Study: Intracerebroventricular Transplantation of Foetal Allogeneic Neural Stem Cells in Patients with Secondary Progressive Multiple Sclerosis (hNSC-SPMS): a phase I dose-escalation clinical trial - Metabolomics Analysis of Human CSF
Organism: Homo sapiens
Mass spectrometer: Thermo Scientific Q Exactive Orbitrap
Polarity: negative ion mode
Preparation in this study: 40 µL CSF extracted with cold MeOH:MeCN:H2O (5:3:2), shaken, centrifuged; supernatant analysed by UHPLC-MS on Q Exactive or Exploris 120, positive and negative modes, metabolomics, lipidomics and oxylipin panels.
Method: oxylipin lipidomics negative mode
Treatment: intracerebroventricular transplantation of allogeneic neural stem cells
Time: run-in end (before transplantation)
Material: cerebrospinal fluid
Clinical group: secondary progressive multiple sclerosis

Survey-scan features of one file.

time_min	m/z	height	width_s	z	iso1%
5.90	768.188	3.5e4	1	-	-
5.90	770.188	3.2e4	2	-	-
5.91	667.142	8.9e4	3	-	-
5.91	579.162	2.6e4	2	-	-
5.91	449.313	5.8e4	4	-	-
5.93	205.061	2.4e4	21	-	-
5.95	196.072	2.6e4	13	-	-
5.95	425.364	2.5e4	2	-	-
5.95	126.018	2.5e4	13	-	-
5.95	767.532	3.5e4	2	-	-
5.97	491.359	6.6e4	6	1	35
5.98	781.548	4.3e4	4	-	-
5.99	795.564	5.0e4	3	-	-
5.99	473.400	3.6e4	2	-	-
5.99	141.030	2.3e4	5	-	-
6.00	618.478	5.9e4	4	1	36
6.02	226.119	2.4e4	20	-	-
6.02	163.070	2.4e4	22	-	-
6.03	253.119	2.6e4	7	-	-
6.04	497.093	3.6e4	37	-	-
6.04	140.045	2.8e4	36	-	-
6.05	265.156	2.9e4	5	-	-
6.05	202.108	2.3e4	7	-	-
6.05	155.090	2.2e4	12	-	-
6.05	223.120	2.5e4	14	-	-
6.07	170.118	2.4e4	9	-	-
6.08	226.108	2.7e4	49	-	-
6.08	151.061	2.6e4	37	-	-
6.08	229.073	2.2e4	18	-	-
6.10	159.019	2.5e4	26	-	-
6.10	127.039	2.4e4	13	-	-
6.13	215.057	2.4e4	6	-	-
6.15	224.104	2.4e4	31	-	-
6.15	186.041	2.2e4	14	-	-
6.16	208.097	2.4e4	20	-	-
6.16	272.151	2.4e4	21	-	-
6.16	185.071	2.4e4	15	-	-
6.18	108.008	2.3e4	28	-	-
6.22	170.118	2.6e4	6	-	-
6.25	240.064	4.7e4	11	-	-
6.27	155.090	2.2e4	14	-	-
6.28	223.073	2.2e4	4	-	-
6.29	122.011	2.2e4	24	-	-
6.29	170.118	2.2e4	15	-	-
6.29	126.018	2.3e4	16	-	-
6.31	189.085	2.5e4	8	-	-
6.31	176.071	2.4e4	7	-	-
6.32	156.019	2.2e4	7	-	-
6.35	249.978	2.7e4	33	-	-
6.35	411.158	2.2e4	18	-	-
6.35	214.109	2.2e4	21	-	-
6.36	222.078	2.3e4	5	-	-
6.37	174.041	2.3e4	28	-	-
6.37	120.008	2.2e4	12	-	-
6.39	201.066	2.4e4	24	-	-
6.41	463.234	2.2e4	15	-	-
6.41	242.055	2.2e4	6	-	-
6.43	223.073	2.3e4	13	-	-
6.45	201.066	2.4e4	31	-	-
6.47	240.064	5.1e4	8	-	-
6.47	228.078	2.3e4	13	-	-
6.48	511.116	2.7e4	4	-	-
6.49	172.038	2.2e4	15	-	-
6.51	219.077	2.8e4	34	-	-
6.51	189.085	2.4e4	8	-	-
6.51	225.089	2.2e4	18	-	-
6.51	210.066	2.2e4	12	-	-
6.53	265.156	2.4e4	6	-	-
6.54	154.028	2.4e4	45	-	-
6.54	228.078	2.3e4	14	-	-
6.54	193.072	2.2e4	5	-	-
6.55	224.129	2.5e4	26	-	-
6.55	248.104	2.3e4	12	-	-
6.56	176.071	2.5e4	15	-	-
6.57	172.038	2.4e4	23	-	-
6.57	145.059	2.3e4	26	-	-
6.59	143.048	2.6e4	36	-	-
6.59	191.101	2.2e4	5	-	-
6.61	240.064	4.8e4	11	-	-
6.63	267.135	2.2e4	21	-	-
6.63	220.072	2.7e4	15	-	-
6.63	202.073	2.3e4	19	-	-
6.64	148.059	2.3e4	12	-	-
6.65	127.039	2.3e4	40	-	-
6.67	226.098	2.4e4	21	-	-
6.68	143.048	2.6e4	16	-	-
6.68	208.097	2.4e4	21	-	-
6.69	128.012	2.3e4	3	-	-
6.69	160.062	2.2e4	21	-	-
6.72	140.045	2.3e4	19	-	-
6.73	122.011	2.4e4	21	-	-
6.73	186.041	2.3e4	2	-	-
6.74	155.090	2.2e4	20	-	-
6.78	108.008	2.2e4	13	-	-
6.81	177.041	2.3e4	4	-	-
6.81	240.064	3.1e4	2	-	-
6.82	265.156	2.3e4	22	-	-
6.85	210.066	2.2e4	9	-	-
6.90	140.045	2.3e4	7	-	-
